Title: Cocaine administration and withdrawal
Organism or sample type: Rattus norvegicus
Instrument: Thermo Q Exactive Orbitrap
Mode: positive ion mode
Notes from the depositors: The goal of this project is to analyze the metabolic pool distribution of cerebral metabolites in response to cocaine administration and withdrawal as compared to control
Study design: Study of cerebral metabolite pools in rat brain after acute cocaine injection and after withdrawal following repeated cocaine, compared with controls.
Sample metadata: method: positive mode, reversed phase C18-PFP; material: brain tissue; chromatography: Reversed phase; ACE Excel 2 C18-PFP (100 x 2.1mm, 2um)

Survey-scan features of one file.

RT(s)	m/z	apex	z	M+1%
255	886.8	4.5e4	-	-
255	945.5	3.7e4	-	-
255	969.3	3.6e4	-	-
255	947.8	3.4e4	1	90
255	958.7	3.4e4	-	-
255	716.4	3.3e4	-	-
255	731.6	1.3e5	1	24
255	364.4	1.1e5	1	28
255	953.4	1.1e5	1	79
255	488.0	8.0e4	1	26
255	869.5	7.1e4	-	-
255	952.2	5.6e4	-	-
255	961.3	5.5e4	1	62
255	294.3	5.0e4	-	-
255	972.1	4.2e4	-	-
255	840.4	4.1e4	-	-
255	495.4	4.0e4	-	-
255	391.2	3.6e4	-	-
255	853.7	3.3e4	-	-
256	939.6	1.0e5	-	-
256	845.8	9.9e4	-	-
256	954.0	6.5e4	-	-
256	482.3	4.7e4	-	-
256	390.1	3.6e4	-	-
256	864.3	4.3e4	-	-
256	497.4	3.7e4	1	45
257	502.8	6.4e4	1	53
257	914.3	1.3e5	-	-
257	504.0	6.4e4	-	-
257	510.1	4.7e4	-	-
257	914.0	1.2e5	1	26
258	775.6	6.7e4	-	-
258	517.5	6.2e4	-	-
258	518.5	3.6e4	-	-
258	917.1	1.3e5	-	-
258	524.7	6.7e4	-	-
258	506.2	5.7e4	-	-
258	891.0	5.1e4	1	53
258	984.8	5.0e4	-	-
258	835.2	4.2e4	-	-
258	989.7	4.0e4	-	-
259	987.5	5.6e4	-	-
259	974.5	4.1e4	-	-
259	983.8	3.6e4	-	-
259	968.6	3.5e4	-	-
259	971.9	1.6e5	1	25
259	966.3	1.5e5	-	-
259	307.2	8.7e4	1	21
259	797.7	7.2e4	-	-
259	539.5	5.2e4	1	32
259	520.7	4.9e4	-	-
259	527.0	4.1e4	-	-
259	324.1	4.1e4	-	-
259	888.2	3.6e4	-	-
259	986.8	3.3e4	-	-
260	178.0	8.5e4	-	-
260	533.4	5.6e4	-	-
260	117.2	3.7e4	-	-
260	541.1	6.5e4	-	-
260	535.5	5.6e4	-	-
260	141.2	3.6e4	-	-
261	394.3	8.4e4	1	30
261	546.9	8.0e4	1	49
261	819.6	3.5e4	-	-
262	555.8	7.4e4	-	-
262	561.5	6.8e4	-	-
262	562.5	6.3e4	-	-
262	841.6	3.9e4	-	-
262	953.9	6.7e4	-	-
262	957.8	5.3e4	-	-
262	959.6	4.7e4	-	-
262	380.3	4.0e4	1	36
262	963.5	3.6e4	-	-
263	865.4	7.4e4	-	-
263	958.4	4.8e4	-	-
263	969.8	3.5e4	1	81
263	865.8	9.2e4	-	-
263	577.0	6.9e4	-	-
263	576.0	6.9e4	-	-
263	441.0	5.8e4	-	-
263	570.5	5.1e4	1	27
263	863.6	4.1e4	-	-
263	329.4	3.7e4	-	-
263	564.7	3.7e4	-	-
263	452.0	7.5e4	-	-
263	583.4	3.6e4	-	-
263	179.2	3.4e4	-	-
264	596.3	1.2e5	-	-
264	591.0	6.4e4	-	-
264	231.0	6.2e4	-	-
264	598.1	4.1e4	-	-
264	453.2	3.9e4	-	-
264	987.0	3.4e4	-	-
264	242.1	1.2e5	-	-
264	984.8	5.9e4	-	-
264	222.2	4.3e4	-	-
264	927.9	4.1e4	-	-
264	978.3	4.1e4	-	-
264	885.7	4.0e4	1	73
264	214.2	3.9e4	-	-
